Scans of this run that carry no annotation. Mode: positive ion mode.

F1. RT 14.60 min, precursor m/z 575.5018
mz height
455.262 1.000
393.036 0.583
465.253 0.539
533.458 0.532
477.143 0.472
501.418 0.445
340.060 0.402
559.024 0.389
405.235 0.386
475.304 0.352
558.542 0.324
417.241 0.314
560.370 0.307
517.361 0.302
474.147 0.298
319.131 0.284
295.303 0.270
538.772 0.266
532.178 0.263
559.309 0.262
537.464 0.242
529.199 0.231

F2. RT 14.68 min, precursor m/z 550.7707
mz height
298.370 1.000
299.362 0.179
461.335 0.114
296.314 0.087
393.016 0.056
491.372 0.041
195.063 0.039
504.435 0.034
534.728 0.033
465.254 0.032
303.172 0.030
505.321 0.029
300.304 0.025
533.330 0.024
425.089 0.021

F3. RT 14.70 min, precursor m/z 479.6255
mz height
197.054 1.000
460.264 0.360
238.957 0.336
438.252 0.336
381.397 0.302
451.303 0.284
367.127 0.282
463.405 0.280
313.084 0.278
476.210 0.264
227.066 0.254
329.209 0.248
354.233 0.233
416.960 0.216
339.368 0.190
435.303 0.178
461.209 0.177
330.365 0.174
283.173 0.164
419.210 0.154
397.241 0.151
279.149 0.150

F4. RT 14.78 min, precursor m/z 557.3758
mz height
555.242 1.000
539.238 0.428
538.418 0.206
542.741 0.172
507.431 0.172
371.242 0.160
431.133 0.149
312.271 0.140
497.338 0.115
451.084 0.113
499.428 0.111
372.147 0.106
177.053 0.104
290.022 0.101
225.053 0.093
445.054 0.089
525.775 0.085
261.959 0.082
445.371 0.080
373.368 0.080
433.170 0.079
510.523 0.078

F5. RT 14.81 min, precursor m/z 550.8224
mz height
535.319 1.000
298.349 0.420
465.134 0.280
533.293 0.148
425.168 0.121
393.069 0.113
297.112 0.106
283.217 0.097
394.197 0.081
491.312 0.077
299.201 0.075
177.041 0.073
261.178 0.072
469.464 0.070
209.018 0.069
364.288 0.068
489.255 0.068
438.414 0.067
534.752 0.067
271.066 0.065
531.487 0.065
462.325 0.063

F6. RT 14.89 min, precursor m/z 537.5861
mz height
255.131 1.000
256.129 0.141
197.046 0.104
213.091 0.050
492.730 0.039
366.148 0.038
491.425 0.037
491.215 0.033
277.080 0.024
198.121 0.022
225.103 0.021
419.203 0.021
412.303 0.021

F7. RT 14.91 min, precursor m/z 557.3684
mz height
371.172 1.000
502.210 0.555
539.417 0.459
539.089 0.323
549.241 0.230
538.254 0.227
439.359 0.211
372.116 0.199
457.319 0.196
378.109 0.193
411.126 0.191
321.241 0.190
513.430 0.186
521.116 0.164
457.086 0.163
323.211 0.155
447.459 0.154
511.430 0.148
515.366 0.135
450.334 0.131
546.554 0.128
538.747 0.127

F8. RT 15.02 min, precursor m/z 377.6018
mz height
171.098 1.000
159.096 0.980
157.110 0.609
253.133 0.462
197.125 0.430
251.201 0.217
142.072 0.172
211.144 0.153
172.125 0.131
293.169 0.117
160.132 0.114
185.142 0.111
199.105 0.105
143.041 0.089
129.054 0.087
183.088 0.076
131.108 0.065
141.087 0.064
198.124 0.061
237.168 0.057
254.193 0.054
223.087 0.053

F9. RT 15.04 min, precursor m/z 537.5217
mz height
255.184 1.000
497.198 0.336
213.091 0.159
197.038 0.138
419.212 0.099
491.384 0.095
341.206 0.094
481.238 0.094
379.086 0.084
256.132 0.078
365.209 0.077
342.303 0.069
506.488 0.063
477.342 0.063
233.022 0.062
495.373 0.062
262.147 0.059
506.209 0.059
323.149 0.058
480.146 0.057
400.273 0.054
297.147 0.052

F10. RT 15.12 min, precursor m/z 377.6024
mz height
159.094 1.000
157.102 0.659
171.105 0.628
293.212 0.583
253.195 0.410
251.192 0.363
197.172 0.340
307.176 0.201
183.120 0.196
283.159 0.174
199.147 0.174
211.117 0.173
185.168 0.144
143.058 0.125
252.108 0.113
237.106 0.109
279.205 0.107
195.075 0.103
200.164 0.102
358.303 0.094
239.192 0.092
129.095 0.087

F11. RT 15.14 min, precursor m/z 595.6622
mz height
313.166 1.000
255.110 0.225
271.121 0.187
314.146 0.140
213.044 0.042
256.120 0.037
509.180 0.023
272.087 0.022

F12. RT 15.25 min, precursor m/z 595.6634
mz height
313.147 1.000
271.109 0.259
255.068 0.245
314.121 0.172
509.169 0.090
255.238 0.084
213.059 0.049
331.129 0.048
256.087 0.043
375.208 0.037
579.328 0.035
272.043 0.034
547.709 0.032
242.940 0.032
315.203 0.031
415.117 0.030
510.130 0.024
310.867 0.024
577.237 0.024
470.212 0.024
469.428 0.023
511.206 0.021

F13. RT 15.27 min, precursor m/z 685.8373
mz height
683.309 1.000
515.296 0.655
649.323 0.457
642.198 0.362
599.489 0.342
640.359 0.278
680.837 0.278
604.116 0.275
637.207 0.273
647.396 0.266
663.303 0.263
683.700 0.259
643.363 0.254
651.406 0.218
529.138 0.206
629.295 0.201
660.897 0.200
598.367 0.190
433.116 0.181
657.368 0.169
558.147 0.167
675.459 0.166

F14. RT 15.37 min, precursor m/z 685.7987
mz height
445.338 1.000
515.291 0.687
557.303 0.609
445.054 0.577
512.306 0.527
611.553 0.393
314.147 0.305
251.147 0.295
635.834 0.276
640.317 0.275
479.178 0.251
629.272 0.248
630.241 0.237
227.178 0.210
535.302 0.206
405.216 0.186
649.528 0.182
649.239 0.171
615.702 0.153
669.085 0.149
667.272 0.145
414.302 0.131

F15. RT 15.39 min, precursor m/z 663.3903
mz height
551.290 1.000
607.330 0.907
552.268 0.374
489.375 0.372
495.263 0.303
608.248 0.301
496.232 0.151
405.200 0.124
490.378 0.070
608.470 0.035
491.296 0.034
406.242 0.026
543.361 0.021

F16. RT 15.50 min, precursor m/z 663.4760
mz height
607.290 1.000
551.270 0.983
495.242 0.359
608.283 0.317
552.293 0.307
496.244 0.213
489.350 0.089
543.353 0.085
549.254 0.070
336.191 0.064
405.179 0.035
449.206 0.030
490.329 0.030
337.169 0.029
550.260 0.029
551.800 0.027
545.429 0.027
553.194 0.026
661.341 0.025
497.300 0.024

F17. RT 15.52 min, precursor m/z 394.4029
mz height
268.100 1.000
377.283 0.368
134.078 0.227
225.135 0.218
323.121 0.192
269.177 0.155
173.082 0.132
199.144 0.125
265.008 0.107
267.164 0.096
336.268 0.091
161.116 0.090
377.991 0.084
323.282 0.077
251.084 0.068
190.131 0.067
350.162 0.064
392.022 0.062
223.022 0.062
245.303 0.061
237.147 0.061
150.019 0.053

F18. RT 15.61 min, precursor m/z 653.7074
mz height
371.172 1.000
313.172 0.495
329.160 0.338
317.151 0.147
373.237 0.128
318.141 0.102
271.157 0.097
330.179 0.093
314.230 0.070
331.228 0.059
436.209 0.059
272.124 0.056
256.866 0.056
607.431 0.049
597.366 0.046
600.898 0.041
447.116 0.037
577.147 0.036
255.178 0.036
372.340 0.036
372.070 0.034
399.441 0.033

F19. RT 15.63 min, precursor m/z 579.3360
mz height
519.330 1.000
297.174 0.599
520.277 0.256
519.440 0.171
461.389 0.153
463.241 0.115
423.368 0.104
562.178 0.101
375.301 0.099
237.226 0.099
534.992 0.090
546.360 0.089
563.147 0.087
549.897 0.085
303.210 0.078
520.500 0.074
197.897 0.074
493.397 0.073
405.115 0.072
406.296 0.072
479.189 0.070
383.178 0.069

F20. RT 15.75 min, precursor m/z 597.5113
mz height
317.159 1.000
318.132 0.227
579.459 0.185
547.304 0.152
263.209 0.123
259.147 0.118
370.303 0.110
531.308 0.092
578.892 0.089
441.271 0.086
571.522 0.083
356.990 0.080
173.115 0.073
577.303 0.068
267.084 0.068
581.561 0.065
313.209 0.064
365.147 0.062
508.240 0.062
503.303 0.062
469.272 0.060
467.185 0.055

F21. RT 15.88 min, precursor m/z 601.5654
mz height
349.184 1.000
350.178 0.197
459.330 0.146
545.406 0.128
471.361 0.123
561.248 0.068
599.422 0.061
583.456 0.058
560.471 0.057
561.462 0.056
557.259 0.048
546.371 0.041
483.303 0.039
415.272 0.038
553.490 0.037
327.294 0.033
499.397 0.031
473.303 0.029
562.375 0.029
320.959 0.029
559.147 0.028
301.085 0.028

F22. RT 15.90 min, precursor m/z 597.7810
mz height
580.459 1.000
579.225 0.983
547.469 0.873
510.333 0.462
532.147 0.439
567.368 0.431
469.241 0.425
535.397 0.415
471.424 0.380
541.282 0.365
455.367 0.348
331.101 0.319
548.429 0.303
479.178 0.240
259.178 0.233
435.365 0.230
550.491 0.229
579.590 0.208
320.053 0.198
371.222 0.197
519.746 0.184
551.258 0.180

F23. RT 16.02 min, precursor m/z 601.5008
mz height
561.285 1.000
349.110 0.564
415.195 0.370
583.514 0.255
557.205 0.250
350.139 0.188
251.147 0.179
289.022 0.177
349.253 0.170
433.366 0.166
421.085 0.163
475.186 0.159
304.147 0.150
311.303 0.145
327.147 0.144
389.178 0.137
570.084 0.133
356.147 0.131
542.367 0.123
587.115 0.117
484.194 0.115
538.209 0.108

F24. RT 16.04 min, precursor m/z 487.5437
mz height
445.205 1.000
446.279 0.301
305.085 0.115
433.246 0.078
471.174 0.052
368.198 0.051
314.117 0.050
395.116 0.044
441.291 0.041
202.928 0.039
467.085 0.038
231.115 0.035
317.366 0.030
268.960 0.029
369.428 0.029
429.431 0.028
443.272 0.026
289.087 0.026
447.176 0.026
303.960 0.026
297.147 0.025
331.045 0.025

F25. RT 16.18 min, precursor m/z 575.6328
mz height
393.157 1.000
455.332 0.485
535.145 0.471
453.025 0.338
558.391 0.300
337.115 0.280
211.022 0.272
295.158 0.263
564.242 0.250
494.986 0.244
336.022 0.228
531.302 0.218
282.209 0.217
503.459 0.200
556.522 0.195
338.834 0.183
340.166 0.177
556.963 0.173
532.015 0.159
482.053 0.153
517.375 0.148
444.022 0.145

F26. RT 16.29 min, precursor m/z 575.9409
mz height
535.426 1.000
295.090 0.694
253.096 0.390
393.144 0.314
536.213 0.184
195.016 0.159
505.272 0.159
456.411 0.155
542.459 0.143
324.337 0.143
318.273 0.129
389.429 0.128
478.491 0.122
340.116 0.103
367.178 0.100
323.280 0.099
574.334 0.097
529.149 0.088
559.276 0.082
414.365 0.081
518.212 0.079
465.243 0.077

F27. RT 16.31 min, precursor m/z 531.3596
mz height
296.367 1.000
349.098 0.639
512.408 0.421
297.298 0.399
489.161 0.393
529.479 0.211
490.122 0.196
430.928 0.176
472.241 0.167
487.330 0.157
488.334 0.156
332.272 0.154
418.251 0.145
514.256 0.144
411.241 0.141
204.085 0.140
289.334 0.129
491.363 0.121
435.151 0.115
338.709 0.107
460.241 0.106
514.559 0.106

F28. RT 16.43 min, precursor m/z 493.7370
mz height
381.243 1.000
382.185 0.267
269.134 0.191
383.259 0.035
447.199 0.035
223.047 0.035
456.428 0.028

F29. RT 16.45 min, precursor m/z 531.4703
mz height
296.314 1.000
489.167 0.427
512.394 0.348
349.120 0.295
513.422 0.219
486.232 0.188
512.684 0.178
485.231 0.170
195.147 0.165
297.334 0.117
459.178 0.111
234.103 0.094
492.366 0.089
166.960 0.080
489.742 0.077
487.365 0.075
482.241 0.073
296.776 0.072
291.303 0.070
345.366 0.066
259.241 0.063
322.929 0.061

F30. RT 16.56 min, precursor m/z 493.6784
mz height
381.272 1.000
382.278 0.570
265.088 0.203
269.144 0.193
461.428 0.173
313.741 0.135
239.053 0.134
400.960 0.128
412.928 0.121
429.397 0.119
141.897 0.109
229.053 0.099
155.115 0.095
375.339 0.093
476.272 0.092
243.303 0.091
466.334 0.089
275.147 0.087
474.272 0.086
326.997 0.078
439.116 0.078
393.024 0.060

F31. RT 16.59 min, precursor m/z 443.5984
mz height
261.079 1.000
258.991 0.549
425.246 0.455
359.272 0.442
403.114 0.359
271.075 0.355
397.241 0.307
409.306 0.298
415.209 0.287
263.022 0.258
379.741 0.215
401.291 0.206
246.116 0.188
427.294 0.179
165.053 0.176
245.053 0.172
316.116 0.133
298.022 0.119
345.116 0.106
142.928 0.103
435.272 0.096
426.271 0.092

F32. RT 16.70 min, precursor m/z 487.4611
mz height
445.234 1.000
446.223 0.213
305.092 0.119
447.247 0.117
441.282 0.085
471.337 0.042
306.055 0.040
315.140 0.036
279.022 0.033
433.335 0.029
318.276 0.028
440.841 0.027
429.226 0.025
211.116 0.025
286.959 0.024
379.834 0.023

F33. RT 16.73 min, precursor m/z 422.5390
mz height
336.239 1.000
337.213 0.250
134.114 0.177
148.084 0.159
351.245 0.122
195.131 0.099
377.223 0.077
350.193 0.073
296.238 0.064
338.246 0.048
149.047 0.039
323.247 0.036
320.982 0.033
403.241 0.031
407.304 0.023
322.181 0.021
406.053 0.021
154.835 0.020

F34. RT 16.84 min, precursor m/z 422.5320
mz height
336.232 1.000
337.183 0.279
148.046 0.248
239.196 0.130
134.068 0.127
350.190 0.125
322.156 0.122
351.199 0.116
377.179 0.103
364.222 0.079
378.320 0.070
338.328 0.069
195.055 0.067
224.147 0.057
296.079 0.055
392.678 0.051
177.209 0.046
408.147 0.039
135.116 0.039
175.057 0.036
376.133 0.036
341.272 0.035

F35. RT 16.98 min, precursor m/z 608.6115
mz height
234.991 1.000
593.320 0.511
591.334 0.468
590.311 0.443
266.272 0.426
551.320 0.371
501.715 0.334
552.522 0.322
268.991 0.321
534.459 0.306
546.022 0.303
519.303 0.295
372.866 0.274
354.981 0.251
479.460 0.244
487.365 0.243
284.897 0.240
436.147 0.235
549.585 0.229
529.366 0.227
463.209 0.221
294.928 0.216

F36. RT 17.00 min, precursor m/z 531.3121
mz height
296.301 1.000
512.437 0.342
297.345 0.162
513.481 0.131
236.211 0.055
489.249 0.052
310.241 0.032
514.430 0.030
191.065 0.027
217.074 0.026
340.272 0.025
349.102 0.023
362.803 0.022
529.422 0.021
273.116 0.021

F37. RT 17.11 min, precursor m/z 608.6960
mz height
494.272 1.000
570.847 0.952
354.887 0.630
514.428 0.460
348.053 0.448
497.120 0.353
381.303 0.350
493.272 0.348
467.359 0.347
566.272 0.311
545.429 0.300
591.213 0.280
421.241 0.277
460.272 0.277
532.178 0.260
477.178 0.258
423.209 0.252
589.208 0.241
294.865 0.236
478.272 0.234
284.962 0.231
487.334 0.223

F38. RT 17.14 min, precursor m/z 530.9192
mz height
296.346 1.000
512.450 0.450
297.246 0.204
489.341 0.101
349.186 0.096
234.170 0.083
514.509 0.074
308.773 0.068
513.581 0.057
262.130 0.049
529.214 0.045
261.022 0.043
413.241 0.040
308.272 0.038
350.959 0.038
490.311 0.033
470.116 0.033
496.293 0.032
487.198 0.032
513.296 0.031
403.164 0.029
491.242 0.027

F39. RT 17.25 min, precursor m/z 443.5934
mz height
261.023 1.000
426.404 0.629
425.304 0.594
388.366 0.532
399.139 0.507
396.482 0.476
270.298 0.473
313.334 0.454
271.019 0.450
342.053 0.383
314.084 0.351
263.039 0.334
181.137 0.331
416.178 0.305
426.179 0.288
428.203 0.283
303.147 0.271
400.219 0.231
352.213 0.224
286.897 0.221
159.991 0.215
212.022 0.211

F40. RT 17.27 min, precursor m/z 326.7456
mz height
186.181 1.000
285.022 0.218
276.116 0.138
259.178 0.119
187.178 0.116
283.036 0.116
282.149 0.110
281.210 0.099
286.147 0.093
284.178 0.084
232.959 0.066
271.178 0.054
309.709 0.040

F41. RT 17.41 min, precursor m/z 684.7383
mz height
429.021 1.000
430.005 0.284
355.002 0.199
430.980 0.095
268.964 0.063
355.981 0.050
359.836 0.048
360.948 0.043
360.416 0.043
364.668 0.038
324.974 0.032
393.680 0.031
358.986 0.030
356.997 0.029
428.488 0.025
445.029 0.025
342.983 0.025
392.881 0.024
393.184 0.024
375.202 0.023
362.380 0.023
229.021 0.022

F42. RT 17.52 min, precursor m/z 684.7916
mz height
429.031 1.000
429.998 0.344
355.032 0.214
431.004 0.093
268.909 0.086
358.882 0.076
355.988 0.041
362.128 0.036
357.001 0.032
393.654 0.031
667.803 0.030
270.916 0.030
373.741 0.028
361.000 0.026
324.896 0.024
257.116 0.024
375.019 0.024
666.710 0.023
555.197 0.022
375.332 0.020

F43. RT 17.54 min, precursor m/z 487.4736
mz height
445.225 1.000
305.053 0.165
446.204 0.153
471.305 0.083
344.147 0.064
469.053 0.052
346.126 0.048
428.179 0.047
367.226 0.046
322.742 0.043
451.179 0.041
402.303 0.041
371.206 0.040
427.334 0.039
456.053 0.039
244.112 0.037
463.303 0.037
376.022 0.037
384.240 0.036
441.234 0.036
295.084 0.034
373.305 0.033

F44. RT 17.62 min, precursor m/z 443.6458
mz height
261.139 1.000
316.148 0.732
425.288 0.597
427.178 0.477
340.084 0.425
337.197 0.388
344.310 0.368
385.178 0.355
401.790 0.346
347.366 0.337
280.928 0.336
403.430 0.332
424.242 0.303
338.866 0.286
396.272 0.269
421.992 0.237
275.116 0.230
398.116 0.230
433.772 0.229
213.113 0.215
315.084 0.212
164.929 0.196

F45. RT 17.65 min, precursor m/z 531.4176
mz height
296.344 1.000
489.319 0.946
297.319 0.848
513.592 0.768
349.191 0.694
510.299 0.585
490.241 0.575
508.715 0.560
485.330 0.526
513.994 0.475
455.147 0.440
514.255 0.420
468.084 0.345
515.317 0.333
474.366 0.330
309.834 0.329
428.217 0.325
513.342 0.314
504.366 0.302
331.112 0.297
483.336 0.287
461.116 0.281

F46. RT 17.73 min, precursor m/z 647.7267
mz height
441.250 1.000
591.319 0.436
385.209 0.326
442.248 0.296
592.301 0.225
329.155 0.187
347.115 0.135
291.097 0.118
603.267 0.113
386.188 0.092
629.305 0.075
235.058 0.072
311.132 0.060
630.221 0.056
604.206 0.053
601.224 0.050
535.280 0.047
330.084 0.046
423.179 0.045
575.022 0.042
273.069 0.039
404.262 0.039

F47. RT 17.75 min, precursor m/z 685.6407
mz height
428.998 1.000
430.053 0.500
431.002 0.283
355.084 0.189
638.429 0.175
356.062 0.150
639.297 0.136
513.269 0.134
640.413 0.109
668.482 0.108
637.418 0.104
428.676 0.104
551.147 0.102
394.790 0.101
359.216 0.098
641.291 0.092
660.522 0.091
654.055 0.087
314.741 0.086
357.048 0.085
468.084 0.085
359.964 0.083

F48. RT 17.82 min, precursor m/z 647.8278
mz height
441.276 1.000
591.342 0.421
385.230 0.287
442.272 0.264
329.130 0.193
592.365 0.158
235.052 0.132
347.154 0.125
291.075 0.102
535.314 0.072
386.109 0.064
423.168 0.053
593.273 0.048
603.209 0.045
273.123 0.044
330.130 0.040
386.290 0.037
311.140 0.035
403.214 0.033
479.183 0.030
605.250 0.028
366.985 0.026

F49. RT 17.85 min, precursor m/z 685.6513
mz height
429.063 1.000
430.025 0.521
431.061 0.418
639.305 0.276
638.416 0.269
303.145 0.167
354.980 0.150
358.945 0.123
356.064 0.117
301.142 0.104
665.772 0.101
269.774 0.098
661.280 0.090
643.187 0.085
541.178 0.083
676.084 0.077
668.650 0.073
661.860 0.072
667.322 0.069
364.323 0.069
604.335 0.068
281.241 0.068

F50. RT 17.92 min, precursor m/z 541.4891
mz height
525.292 1.000
531.652 0.815
496.025 0.792
523.082 0.781
509.867 0.763
524.173 0.698
523.811 0.687
400.710 0.654
441.085 0.623
230.084 0.611
520.179 0.550
384.053 0.532
507.496 0.528
459.251 0.520
242.991 0.496
463.188 0.476
522.428 0.468
498.868 0.457
492.084 0.444
501.241 0.441
523.344 0.424
376.179 0.421

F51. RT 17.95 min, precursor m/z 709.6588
mz height
693.301 1.000
694.271 0.482
695.273 0.426
653.285 0.110
654.213 0.084
663.245 0.078
619.261 0.063
662.412 0.056
663.486 0.050
655.154 0.038
447.075 0.033
620.165 0.032
637.155 0.031
664.100 0.030
664.356 0.029
707.383 0.029
571.148 0.026
655.449 0.025
631.411 0.024
707.618 0.021

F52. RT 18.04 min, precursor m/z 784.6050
mz height
727.567 1.000
764.615 0.682
770.833 0.617
739.463 0.535
739.157 0.475
721.399 0.450
759.061 0.423
774.736 0.415
770.297 0.282
504.244 0.281
736.241 0.265
463.241 0.257
634.616 0.256
682.244 0.245
513.397 0.231
709.760 0.230
721.210 0.217
597.354 0.211
739.589 0.206
620.147 0.201
667.366 0.201
599.491 0.198

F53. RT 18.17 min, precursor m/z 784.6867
mz height
763.554 1.000
527.319 0.436
723.453 0.432
736.648 0.431
752.525 0.413
554.210 0.377
765.587 0.319
530.099 0.316
765.869 0.304
737.246 0.298
600.491 0.288
490.033 0.280
489.053 0.276
299.053 0.265
759.834 0.250
611.022 0.250
743.934 0.248
762.772 0.236
768.464 0.235
377.335 0.224
727.445 0.216
767.431 0.207

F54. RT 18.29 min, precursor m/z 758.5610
mz height
741.831 1.000
588.108 0.904
714.447 0.760
739.553 0.616
628.585 0.577
479.115 0.540
737.022 0.494
740.772 0.493
535.245 0.445
747.272 0.440
667.711 0.428
721.635 0.401
691.366 0.385
732.335 0.368
673.590 0.367
682.709 0.351
657.959 0.347
451.272 0.332
674.241 0.314
735.367 0.302
738.463 0.301
695.779 0.300

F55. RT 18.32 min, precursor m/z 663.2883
mz height
551.239 1.000
607.300 0.981
543.300 0.876
552.178 0.389
336.079 0.326
495.222 0.275
544.246 0.222
661.348 0.211
608.230 0.204
549.184 0.186
449.172 0.181
619.262 0.174
613.585 0.161
644.178 0.149
495.006 0.144
575.398 0.135
567.241 0.132
647.422 0.122
602.616 0.117
543.419 0.115
496.198 0.115
544.463 0.108

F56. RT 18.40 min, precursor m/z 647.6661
mz height
441.252 1.000
591.368 0.436
442.247 0.367
347.165 0.339
603.129 0.317
235.037 0.220
329.185 0.213
629.230 0.175
592.193 0.142
403.024 0.134
614.428 0.133
611.297 0.130
630.261 0.116
601.176 0.110
566.148 0.108
500.241 0.103
252.960 0.101
637.272 0.098
486.181 0.092
557.172 0.090
509.050 0.082
528.408 0.079

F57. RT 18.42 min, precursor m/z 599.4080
mz height
580.488 1.000
499.709 0.653
555.200 0.572
518.185 0.480
488.241 0.423
508.013 0.316
500.834 0.312
219.186 0.291
474.116 0.270
282.303 0.269
527.619 0.258
520.519 0.256
552.243 0.244
572.244 0.242
465.188 0.241
496.897 0.238
445.678 0.236
575.199 0.224
525.586 0.219
339.117 0.216
550.091 0.215
312.678 0.214

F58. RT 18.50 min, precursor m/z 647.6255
mz height
441.206 1.000
591.291 0.439
442.315 0.231
592.399 0.225
567.223 0.213
605.360 0.209
564.178 0.198
587.272 0.191
385.173 0.191
603.145 0.191
291.169 0.179
585.147 0.170
629.417 0.165
603.434 0.159
347.149 0.157
362.991 0.152
557.173 0.143
216.990 0.138
329.036 0.122
602.126 0.108
636.499 0.093
434.116 0.089

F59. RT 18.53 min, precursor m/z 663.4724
mz height
607.291 1.000
543.363 0.744
551.241 0.741
544.346 0.360
552.215 0.353
336.100 0.306
549.165 0.304
621.339 0.216
608.315 0.216
647.026 0.213
495.228 0.207
648.518 0.187
552.364 0.186
550.299 0.184
591.084 0.147
495.499 0.147
576.423 0.137
608.074 0.119
496.961 0.119
600.460 0.111
449.156 0.107
616.491 0.104

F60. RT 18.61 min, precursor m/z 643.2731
mz height
626.139 1.000
526.242 0.652
599.219 0.594
620.053 0.510
509.085 0.504
542.523 0.468
431.156 0.466
641.318 0.458
605.774 0.445
533.366 0.412
261.178 0.405
383.366 0.369
574.150 0.348
225.866 0.343
618.085 0.316
284.959 0.290
624.213 0.284
525.252 0.268
405.085 0.261
491.139 0.248
543.241 0.248
341.053 0.247

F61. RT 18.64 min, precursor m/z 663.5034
mz height
607.347 1.000
551.256 0.814
543.358 0.624
552.301 0.531
495.277 0.458
608.334 0.420
549.249 0.292
545.230 0.222
633.679 0.175
463.117 0.151
496.170 0.133
549.389 0.131
648.835 0.125
336.234 0.125
619.273 0.123
449.219 0.112
544.272 0.109
493.116 0.107
332.241 0.103
499.366 0.101
496.390 0.095
535.178 0.090

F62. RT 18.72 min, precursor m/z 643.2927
mz height
542.621 1.000
625.023 0.852
539.678 0.599
555.272 0.579
534.553 0.508
432.169 0.506
627.244 0.497
377.273 0.491
586.803 0.488
581.244 0.472
597.272 0.426
511.028 0.426
623.022 0.405
626.929 0.398
288.805 0.391
568.522 0.365
597.991 0.361
303.115 0.358
469.272 0.351
595.647 0.341
625.616 0.312
535.990 0.307

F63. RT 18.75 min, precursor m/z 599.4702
mz height
555.345 1.000
575.865 0.729
571.053 0.617
578.054 0.615
564.147 0.605
533.428 0.561
518.522 0.527
592.991 0.494
591.057 0.490
569.304 0.455
538.235 0.433
500.991 0.417
315.084 0.409
340.679 0.393
512.741 0.359
553.834 0.341
499.064 0.325
521.241 0.316
453.866 0.311
581.490 0.310
446.116 0.302
519.303 0.291

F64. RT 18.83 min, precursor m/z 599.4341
mz height
575.367 1.000
573.809 0.486
453.178 0.443
441.929 0.407
581.288 0.406
577.522 0.405
579.077 0.391
526.747 0.379
578.804 0.369
342.115 0.356
554.835 0.353
471.897 0.344
516.866 0.343
501.463 0.275
540.023 0.269
592.815 0.254
406.147 0.232
454.990 0.183
518.240 0.174
511.241 0.154
380.178 0.153
528.651 0.149

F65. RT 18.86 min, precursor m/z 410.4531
mz height
283.159 1.000
189.990 0.360
284.104 0.297
162.022 0.176
191.052 0.147
363.803 0.129
346.866 0.122
394.023 0.117
326.366 0.104
205.116 0.101
289.145 0.101
390.929 0.096
134.067 0.089
135.178 0.084
240.053 0.082
213.036 0.080
392.450 0.074
288.873 0.070
335.116 0.064
381.459 0.063
267.865 0.063
289.836 0.058

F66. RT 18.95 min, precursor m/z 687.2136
mz height
643.216 1.000
357.028 0.868
678.678 0.527
426.961 0.520
596.867 0.490
586.940 0.484
576.147 0.479
611.584 0.471
559.179 0.463
458.054 0.439
635.215 0.437
649.739 0.433
552.991 0.421
230.084 0.418
661.522 0.409
685.241 0.329
593.929 0.325
642.841 0.325
597.244 0.321
348.303 0.316
673.291 0.310
620.682 0.306

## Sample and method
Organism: Fungi
Mass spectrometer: amaZon X
Preparation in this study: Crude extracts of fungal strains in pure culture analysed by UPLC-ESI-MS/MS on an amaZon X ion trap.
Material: crude extract of pure fungal culture
Setting: root endosphere isolate
Method: UPLC-ESI-MS/MS, amaZon X
Study: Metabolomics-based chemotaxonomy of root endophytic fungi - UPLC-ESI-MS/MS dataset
